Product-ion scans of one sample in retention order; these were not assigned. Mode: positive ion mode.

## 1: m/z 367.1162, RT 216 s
{89.016|6.7,114.999|6.5,117.089|6.5,121.092|4.2,147.074|3.9,186.029|4.9,186.086|4.6,190.119|6.9,209.119|8.6,217.079|4.6,245.074|5.6,247.086|5.8,267.049|4.9,284.168|5.3,298.030|4.4,305.010|4.6,311.161|4.9,320.230|3.7,344.044|5.1,349.110|5.1,362.154|4.9,365.020|7.9,365.135|100.0,365.186|8.6,367.115|75.2}

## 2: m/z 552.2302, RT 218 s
{123.117|3.7,167.074|4.1,244.078|3.7,304.026|3.0,333.086|3.3,337.105|4.3,344.035|5.5,357.283|10.1,363.244|3.0,375.224|4.5,377.206|2.9,379.105|3.2,379.170|3.3,384.094|2.9,395.225|9.7,400.677|3.0,413.238|11.1,414.206|3.6,414.918|3.6,431.259|5.8,449.256|5.1,450.269|3.2,459.047|3.0,493.186|9.5,494.204|6.7,495.180|4.1,511.205|13.7,512.213|3.0,529.214|100.0,530.219|19.1,531.209|8.2,532.213|4.9,536.332|7.1,547.227|33.0,548.229|6.6,549.291|4.7}

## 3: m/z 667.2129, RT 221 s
{134.086|3.6,154.969|3.3,183.048|3.7,201.006|3.1,251.016|3.7,313.100|3.5,321.228|2.9,335.228|4.3,337.108|47.4,338.109|19.8,340.742|3.2,353.012|3.7,353.098|100.0,354.104|23.2,355.107|3.2,356.179|4.1,389.204|3.5,407.042|3.2,424.107|3.2,460.251|3.1,464.851|3.7,496.967|4.9,519.029|2.9,536.034|3.6,552.346|3.2,552.636|3.2,573.393|3.3,591.145|3.1,595.316|2.9,599.068|3.5,622.037|5.5,633.797|5.7,655.799|3.1,664.201|2.9,665.405|3.3,665.443|4.3}

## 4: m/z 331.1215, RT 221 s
{97.059|6.0,121.027|6.3,122.025|10.7,127.070|6.0,149.057|100.0,150.078|11.6,163.031|6.9,165.053|76.5,166.056|17.6,173.129|6.9,183.132|6.0,203.123|8.8,205.091|9.4,214.923|8.5,222.990|9.7,225.046|6.3,257.062|7.2,265.133|7.8,267.218|7.8,274.993|6.3,275.225|9.1,275.251|6.0,286.194|6.6,291.232|7.5,293.208|9.1,294.947|6.0,295.223|7.5,297.189|6.0,297.232|9.1,302.110|10.0,302.193|8.5,302.956|6.6,309.154|7.5,324.176|8.5,327.031|6.6,329.163|9.7}

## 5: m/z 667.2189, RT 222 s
{147.081|4.8,168.080|6.9,181.087|5.4,203.101|6.9,218.924|6.0,220.069|4.8,227.146|5.2,296.262|4.8,299.130|4.6,302.019|5.2,319.152|4.8,337.105|23.1,338.113|12.7,353.049|5.4,353.101|100.0,354.095|12.7,378.144|6.9,381.198|5.0,388.083|4.8,400.083|4.6,444.722|5.4,464.101|5.2,469.334|5.4,493.210|4.6,519.031|4.6,542.369|5.8,557.028|4.6,559.024|4.6,571.272|6.2,606.878|6.9,609.243|4.6,610.246|6.9,622.038|6.9,635.371|8.8,653.488|6.7,665.439|12.3}

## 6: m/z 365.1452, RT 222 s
{111.077|57.9,133.099|86.8,159.118|68.4,163.074|42.1,167.879|73.7,178.123|71.1,182.137|57.9,188.950|63.2,255.072|65.8,285.060|44.7,318.736|60.5,318.890|52.6,323.848|47.4,338.176|50.0,340.890|100.0,341.231|60.5,344.918|55.3,363.198|68.4}

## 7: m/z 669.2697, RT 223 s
{185.131|7.1,214.129|6.0,295.181|7.4,319.115|7.6,337.102|100.0,338.107|16.7,339.194|6.8,340.119|8.2,353.103|80.9,353.212|10.9,354.125|7.4,355.105|17.8,399.074|9.0,429.189|6.6,431.990|6.0,448.465|8.2,473.151|8.2,492.263|6.8,493.150|6.6,498.584|6.3,524.439|6.8,540.613|13.1,549.228|15.0,560.979|6.8,569.405|8.7,578.978|6.3,582.248|9.8,600.548|6.6,609.099|7.6,609.273|22.7,610.254|6.6,613.082|7.4,621.012|6.8,622.037|15.0,643.128|7.9,669.268|64.2}

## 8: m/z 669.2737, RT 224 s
{148.994|6.6,169.098|7.6,228.142|5.9,283.066|7.3,290.168|6.6,295.021|6.6,311.021|6.4,325.239|5.9,335.188|5.6,337.105|87.3,338.097|5.9,338.127|5.4,353.098|96.1,354.110|16.1,355.102|9.5,363.223|5.4,386.174|8.1,392.976|5.9,393.971|5.9,489.200|10.3,518.703|7.8,536.972|6.6,539.293|5.4,550.231|6.1,552.857|5.6,557.064|5.6,609.246|20.3,609.311|11.7,610.231|10.8,613.703|5.9,633.180|5.4,642.028|6.8,665.440|7.1,665.467|7.1,666.457|7.1,669.272|100.0}

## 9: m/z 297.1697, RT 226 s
{79.050|13.0,81.058|14.4,91.049|21.1,111.110|11.7,120.078|25.6,123.113|10.3,124.075|39.5,125.074|11.2,126.086|32.3,129.064|10.8,131.076|13.5,132.077|17.0,138.102|10.8,140.074|35.9,147.118|13.9,148.063|11.2,154.074|46.6,163.078|20.2,166.086|88.3,168.060|14.4,168.109|13.0,178.138|14.4,180.099|100.0,181.107|10.8,183.073|10.8,191.144|10.3,194.090|13.5,221.136|20.6,235.135|24.7,253.049|16.6,263.154|11.2,271.143|10.8,279.226|15.2,291.173|16.1,292.173|11.2,294.164|11.2}

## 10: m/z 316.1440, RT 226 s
{81.066|5.8,105.030|4.1,106.043|4.8,121.062|6.0,124.073|8.9,140.103|5.5,149.057|100.0,150.061|7.2,151.058|5.3,153.047|6.3,153.164|3.9,167.138|5.1,180.074|5.1,180.101|49.6,195.009|4.3,198.013|5.3,198.051|4.6,205.027|5.3,210.098|4.8,215.025|4.1,222.040|5.1,227.068|4.1,228.050|4.6,242.052|7.0,242.072|5.1,248.899|5.5,250.112|5.8,259.128|4.6,279.234|14.5,298.903|5.8,303.173|12.3,304.170|7.0,314.236|4.3,314.337|12.8}

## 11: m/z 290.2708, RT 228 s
{88.070|8.5,103.969|6.3,122.077|7.6,148.029|11.0,183.967|8.2,184.001|5.0,190.119|11.0,193.202|7.3,203.069|7.9,211.078|6.3,220.932|5.0,235.210|7.6,239.067|6.6,242.245|25.6,253.074|6.6,255.058|7.3,261.205|8.8,268.943|7.3,281.150|7.9,288.087|5.7,290.271|100.0}

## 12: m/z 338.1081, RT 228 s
{123.072|3.9,125.094|3.2,180.091|5.6,185.029|4.1,190.168|4.3,204.029|6.7,226.002|4.3,230.886|3.5,239.034|4.5,248.020|5.2,252.968|4.1,260.124|6.5,267.075|3.2,293.206|5.4,296.254|4.1,312.909|3.7,318.159|4.6,321.079|4.3,322.259|4.5,336.204|5.9,336.273|3.3,338.110|100.0}

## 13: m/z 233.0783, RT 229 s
{83.073|5.4,192.141|6.6,208.968|6.0,208.990|9.2,209.068|7.5,215.024|6.0,217.093|7.2,218.959|4.9,231.048|6.6,233.078|100.0}

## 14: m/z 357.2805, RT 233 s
{85.063|4.0,95.082|5.2,121.096|5.8,125.094|4.2,127.072|5.2,135.113|10.6,147.087|4.4,147.104|7.4,149.123|8.0,155.145|5.2,163.141|4.0,175.147|4.2,181.123|4.4,195.114|4.0,195.141|8.6,236.166|5.6,247.134|5.8,247.180|10.4,249.181|4.4,255.022|6.2,263.207|7.4,271.995|5.8,280.192|5.0,284.142|4.6,300.935|8.0,321.229|4.0,334.854|5.2,337.088|5.0,338.092|5.2,338.331|4.0,339.288|9.4,340.265|4.6,347.135|5.2,355.145|4.6,355.281|14.0,357.281|100.0}

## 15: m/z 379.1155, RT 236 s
{99.985|4.5,123.106|4.3,149.095|5.0,156.075|4.9,161.132|3.3,163.147|4.1,195.120|4.1,206.164|5.4,215.130|4.1,221.148|3.9,234.931|5.6,250.149|5.2,261.114|6.4,290.903|4.5,308.964|4.7,319.238|3.5,339.004|6.2,339.168|4.9,348.940|4.5,357.250|4.9,359.275|7.0,365.167|3.7,369.018|4.9,377.220|4.1,379.116|100.0}

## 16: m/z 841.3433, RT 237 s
{122.068|5.7,140.003|3.9,207.153|3.7,233.144|5.4,249.012|5.5,303.171|4.4,323.060|5.2,325.171|3.7,396.119|4.5,399.224|5.4,404.208|3.5,421.133|3.7,421.197|4.0,432.880|4.4,453.169|5.5,481.229|4.2,489.150|3.7,499.258|7.4,525.955|6.0,529.641|3.5,556.098|3.7,563.356|3.7,576.143|7.4,615.077|4.2,623.328|4.4,661.285|4.9,682.151|3.9,686.603|4.0,695.331|4.7,696.294|5.2,721.304|6.7,721.756|4.4,781.325|18.3,782.320|4.0,803.493|4.2,841.344|100.0}

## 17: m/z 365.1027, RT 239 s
{86.091|9.4,144.088|11.5,149.058|7.3,213.004|8.6,236.006|7.7,238.959|14.1,241.151|12.4,245.092|14.5,251.046|7.3,251.966|12.4,259.297|11.1,270.153|11.1,277.978|8.1,291.086|9.0,294.314|12.0,297.938|14.5,299.191|9.4,307.148|8.6,312.008|10.7,314.371|7.3,315.937|6.8,316.332|6.8,318.193|8.6,337.069|14.1,340.257|9.8,344.224|15.8,363.150|7.7,365.100|100.0}

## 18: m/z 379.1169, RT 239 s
{133.967|3.7,134.007|5.1,187.151|3.3,197.132|4.6,225.162|4.4,230.939|5.1,247.055|3.3,248.168|3.3,249.226|5.5,263.200|5.3,266.172|3.7,293.175|3.1,311.947|4.4,330.932|3.1,335.196|3.5,343.228|3.8,349.009|3.8,350.002|4.9,357.091|3.3,359.040|3.1,361.294|3.3,363.234|5.7,367.003|3.5,368.027|4.4,377.165|4.2,377.192|6.8,377.222|11.0,379.116|100.0}

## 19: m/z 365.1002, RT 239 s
{105.032|7.8,149.059|7.4,152.013|8.5,180.986|11.3,185.130|5.7,209.027|10.6,267.195|10.2,285.039|7.8,293.114|8.1,302.161|7.1,313.073|6.7,321.871|6.4,325.166|7.4,331.287|12.0,349.200|9.9,363.173|5.7,363.267|7.1,365.103|100.0}

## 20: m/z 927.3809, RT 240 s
{183.103|5.8,185.114|5.4,255.014|5.2,295.214|5.4,342.166|4.3,360.181|5.6,365.211|4.8,397.221|5.2,430.090|4.3,437.181|7.8,438.199|12.8,460.993|7.2,496.267|4.3,501.227|6.2,508.060|4.5,519.248|5.8,587.065|6.4,607.288|5.0,612.325|7.6,667.055|4.8,681.018|4.8,687.294|12.8,699.303|4.5,719.466|4.8,748.326|5.6,756.404|5.4,770.203|4.5,770.805|4.5,771.212|6.6,792.114|4.5,807.327|8.5,811.013|4.3,816.469|6.8,867.366|11.8,868.358|11.6,927.388|100.0}

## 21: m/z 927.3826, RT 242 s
{199.109|5.2,203.111|5.9,327.002|4.8,331.217|4.3,386.157|8.0,396.883|5.2,417.323|5.4,419.255|9.6,437.187|6.5,438.189|4.5,442.656|4.5,447.145|5.2,454.958|5.2,501.017|5.8,525.031|4.6,538.204|4.6,572.594|4.5,584.433|6.1,612.226|6.7,656.921|5.4,689.747|4.3,717.251|4.8,732.951|5.2,764.804|7.6,769.350|4.5,797.903|5.4,808.325|5.9,846.376|4.8,867.348|15.8,867.720|4.6,868.355|4.5,887.346|4.5,897.806|4.6,923.338|5.2,925.384|6.5,927.384|100.0}

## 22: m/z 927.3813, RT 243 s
{165.126|7.3,191.051|8.3,247.159|9.2,256.961|6.9,288.125|8.6,309.119|9.2,310.034|7.3,325.123|6.6,336.248|8.9,338.107|8.6,369.191|7.9,391.247|11.9,393.952|7.6,435.056|9.2,437.196|6.6,476.887|11.6,481.926|8.3,503.800|7.6,508.209|9.9,557.163|6.9,561.314|6.6,607.275|6.6,627.164|7.3,642.174|7.6,644.036|6.9,687.299|21.4,809.355|9.9,829.976|7.3,856.218|7.6,867.358|29.4,868.384|11.6,878.099|6.6,885.040|8.6,885.959|6.6,922.969|7.3,927.382|100.0}

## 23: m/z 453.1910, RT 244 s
{81.064|8.4,99.039|7.1,165.165|7.4,180.141|7.8,185.114|8.8,187.021|6.4,193.154|7.1,210.114|7.1,219.123|11.2,237.011|6.4,241.069|7.1,252.936|8.8,258.172|7.1,308.239|9.1,311.257|15.2,319.073|9.8,321.226|8.4,330.655|11.2,332.956|6.8,334.176|6.4,335.220|8.8,337.114|8.8,338.208|8.1,341.241|6.4,357.203|6.4,357.289|10.5,369.196|7.8,394.046|8.4,401.263|8.1,409.046|14.2,417.213|7.4,430.713|6.8,430.990|8.1,432.015|9.8,432.440|7.1,453.187|100.0}

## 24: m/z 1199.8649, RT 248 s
{413.266|3.4,415.283|75.5,416.283|13.2,433.292|9.4,434.297|3.1,807.573|100.0,808.579|43.9,809.582|16.5,810.585|2.4}

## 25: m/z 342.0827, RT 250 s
{105.030|80.8,106.031|6.7,149.057|100.0,150.062|11.7,163.074|4.9,194.972|2.8,200.987|2.5,204.972|2.1,211.979|2.6,212.985|3.8,220.989|3.7,239.002|16.0,257.011|2.1,263.018|2.5,265.011|15.1,281.034|8.0,283.025|89.4,284.029|13.6,285.030|4.6,340.112|15.4,342.083|23.5}

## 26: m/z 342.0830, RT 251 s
{105.029|79.9,106.034|11.1,146.072|2.1,149.058|100.0,150.061|12.9,150.986|3.5,163.072|5.9,182.974|6.3,194.972|2.5,200.985|4.6,212.984|5.2,219.155|2.1,220.988|2.5,237.003|6.9,238.997|13.6,239.998|2.2,262.019|3.1,265.016|20.3,265.998|2.1,267.012|3.2,281.029|8.0,281.058|2.8,282.021|2.5,283.026|78.4,283.088|2.4,284.027|9.5,285.027|10.8,340.115|17.4,340.256|4.2,342.080|15.8}

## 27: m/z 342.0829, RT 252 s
{85.062|3.0,99.982|3.4,105.031|100.0,106.034|9.5,149.058|63.5,149.986|4.1,150.063|9.8,163.042|4.9,163.074|11.9,165.129|4.4,182.971|3.8,195.007|2.2,196.954|4.8,200.942|3.2,200.982|7.9,211.993|3.1,212.985|4.9,213.982|3.8,215.054|2.3,220.986|6.9,222.000|3.6,235.248|4.2,239.002|28.4,239.215|2.5,257.019|3.3,263.024|2.8,265.018|30.8,266.011|3.3,267.028|5.2,281.036|8.1,283.026|82.3,284.030|10.7,330.136|3.8,340.117|21.5,340.255|7.3,342.079|25.0}

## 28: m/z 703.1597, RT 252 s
{148.093|2.5,150.063|2.6,197.009|2.4,197.026|3.4,215.027|2.5,222.150|2.7,268.007|2.5,270.101|3.4,274.190|2.6,309.016|2.7,328.222|2.2,334.097|5.4,353.205|2.6,371.085|2.2,387.180|2.7,389.048|18.8,389.195|5.8,390.056|4.4,391.048|4.5,391.080|4.5,393.092|2.3,401.209|3.8,407.057|100.0,408.023|2.9,408.062|32.1,409.053|33.4,410.057|5.7,411.053|4.1,411.169|2.8,412.066|3.1,440.340|3.4,519.358|2.3,644.015|6.3,667.294|4.0,701.373|20.8,703.166|13.1}

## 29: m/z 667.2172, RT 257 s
{96.049|2.6,116.919|3.3,134.106|2.7,233.075|2.9,252.901|2.3,274.134|4.7,276.840|5.0,320.196|2.7,328.198|2.4,337.105|100.0,337.234|4.1,338.110|18.3,339.103|6.7,340.251|4.2,353.102|11.0,367.183|3.4,371.022|3.6,383.170|4.1,388.918|3.8,540.157|3.1,556.068|3.0,583.142|2.4,592.497|3.5,604.109|2.4,606.690|2.9,619.251|3.0,622.038|2.6,631.211|4.3,635.403|2.4,638.693|3.3,641.840|2.4,648.357|3.4,649.266|2.6,650.535|3.5,664.473|2.8,665.415|3.5}

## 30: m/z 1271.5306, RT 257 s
{187.059|5.2,412.658|6.6,509.013|4.7,576.881|4.9,635.344|6.1,761.140|5.4,775.386|5.4,785.482|6.6,794.112|5.2,858.504|5.9,896.263|5.7,913.399|4.7,915.423|6.4,922.713|4.4,951.287|5.4,956.345|4.2,998.652|4.2,1027.434|4.9,1031.420|4.7,1033.157|5.9,1091.447|7.1,1096.591|7.6,1108.026|4.7,1108.112|5.9,1147.620|8.1,1151.498|12.8,1152.501|7.6,1166.019|6.9,1166.083|5.4,1186.650|8.6,1211.498|10.1,1211.992|12.3,1212.494|14.5,1212.628|5.4,1255.063|4.9,1271.530|100.0}

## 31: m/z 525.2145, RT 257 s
{95.081|7.0,138.134|7.0,143.113|8.7,165.089|6.2,191.021|6.7,213.171|7.8,216.936|10.9,251.070|5.6,252.143|5.3,294.140|5.6,311.143|6.7,313.192|5.3,315.134|5.3,337.930|9.0,356.669|5.9,361.169|6.4,369.183|9.0,370.117|7.6,403.042|5.6,403.113|10.1,403.170|7.8,404.174|6.4,409.128|10.1,431.070|5.6,466.203|6.2,469.051|5.6,472.259|6.2,481.277|6.4,483.222|5.9,487.160|6.7,489.165|5.9,505.361|5.9,509.393|5.6,522.230|5.3,523.340|7.6,525.214|100.0}

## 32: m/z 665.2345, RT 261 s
{129.068|4.4,154.911|2.1,174.967|2.4,181.101|3.1,191.166|2.1,283.161|2.2,285.007|3.5,296.236|2.8,334.216|2.6,337.106|73.1,337.169|2.8,338.106|17.1,349.284|2.5,351.072|3.2,351.120|100.0,352.125|21.5,352.168|2.5,353.141|3.8,353.195|2.2,357.167|2.7,376.156|2.2,381.945|4.2,405.131|4.4,457.208|2.7,462.310|3.1,487.336|2.2,520.205|2.7,545.337|3.2,589.934|2.3,599.003|2.2,601.209|2.2,603.363|3.3,603.410|2.3,630.273|4.9,631.260|2.6,663.436|11.0}

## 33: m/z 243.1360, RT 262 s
{105.030|6.1,159.967|5.5,190.067|10.2,218.958|5.5,226.219|5.5,243.135|100.0}

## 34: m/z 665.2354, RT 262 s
{87.038|4.6,129.069|4.0,209.165|4.0,249.162|3.9,282.028|5.1,335.119|4.4,336.668|4.4,337.105|52.5,338.107|11.9,339.107|4.6,351.121|100.0,351.164|6.0,352.127|16.1,352.160|5.1,357.129|4.6,368.189|4.0,407.033|5.8,431.129|4.0,438.258|4.6,439.205|4.9,454.995|4.7,464.494|4.6,478.193|4.7,527.256|4.0,581.595|5.6,587.050|5.6,591.344|4.6,605.344|4.0,622.020|5.4,644.225|5.1,661.379|7.7,661.749|4.0,662.382|4.4,662.467|4.6,663.397|8.1,663.426|10.5}

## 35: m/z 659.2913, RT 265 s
{89.054|20.4,109.061|6.4,165.087|8.7,226.039|9.7,237.163|11.7,244.905|8.0,265.128|9.0,289.121|8.7,296.229|6.4,326.203|8.0,330.244|6.7,337.105|23.1,345.180|100.0,346.188|8.4,347.161|9.7,399.325|6.7,415.280|12.4,429.519|9.7,450.323|8.7,479.963|6.4,493.207|7.0,534.878|9.7,544.219|7.7,544.305|7.0,576.113|9.7,586.354|8.4,601.008|8.7,613.123|8.0,617.082|11.4,619.204|10.4,621.367|7.4,623.342|10.7,626.421|9.7,639.458|8.7,642.211|7.7,647.994|10.7}

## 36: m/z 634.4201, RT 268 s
{80.942|5.4,94.080|6.2,145.046|9.1,154.075|13.9,221.147|6.7,309.187|9.4,327.145|6.2,347.128|6.7,358.148|5.9,363.169|5.4,365.138|100.0,366.147|12.9,407.224|7.0,419.118|5.6,419.144|5.9,429.121|5.6,436.349|6.4,450.172|5.4,454.349|36.2,455.358|13.9,456.252|5.6,466.180|13.1,472.360|11.5,474.360|10.7,482.176|9.6,496.381|5.6,499.836|8.6,563.311|5.4,571.169|5.6,582.513|7.8,598.403|5.4,603.100|7.5,614.455|5.4,631.411|5.4,632.391|7.8,632.882|23.1}

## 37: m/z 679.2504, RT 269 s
{337.105|100.0,338.107|17.3,339.114|2.0,365.137|54.4,366.140|6.1}

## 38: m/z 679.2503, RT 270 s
{337.105|100.0,338.109|23.6,339.108|4.5,365.137|58.7,366.142|13.8,367.143|2.6,676.414|3.4,676.888|2.2}

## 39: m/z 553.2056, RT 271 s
{89.056|4.4,125.132|2.5,131.071|2.5,133.081|4.7,147.098|2.9,149.060|12.1,150.057|3.3,158.902|2.4,191.774|3.2,193.084|11.3,194.155|2.7,195.109|2.0,209.169|2.5,233.068|3.5,247.206|2.5,251.006|2.0,257.133|2.6,277.112|2.8,281.133|2.6,305.248|2.2,333.094|4.0,356.194|2.1,425.810|2.4,445.113|3.0,529.806|2.6,540.012|2.5,540.630|2.6,550.318|3.3,551.078|3.0,551.239|2.8,551.318|6.4,551.529|2.9,551.572|6.1,551.634|4.4,551.663|4.2,553.205|100.0}

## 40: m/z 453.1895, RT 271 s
{143.082|5.2,152.113|4.0,161.132|7.8,163.135|7.6,247.119|5.2,255.145|3.4,267.168|5.4,273.136|8.0,279.232|4.2,281.226|5.8,284.260|3.4,303.231|4.6,339.017|3.2,339.248|5.2,347.242|7.2,360.244|4.0,374.239|4.8,386.989|5.0,391.720|3.6,402.264|3.2,405.181|6.0,409.140|3.4,410.709|4.6,413.343|3.8,417.289|5.0,424.706|5.2,427.158|5.8,432.352|3.2,434.084|3.4,435.337|3.8,437.334|5.0,438.371|3.6,450.316|5.6,451.155|4.0,453.191|100.0}

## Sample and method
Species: Homo sapiens
Acquired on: maXis
Sample: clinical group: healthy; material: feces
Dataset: DrugMetabolism
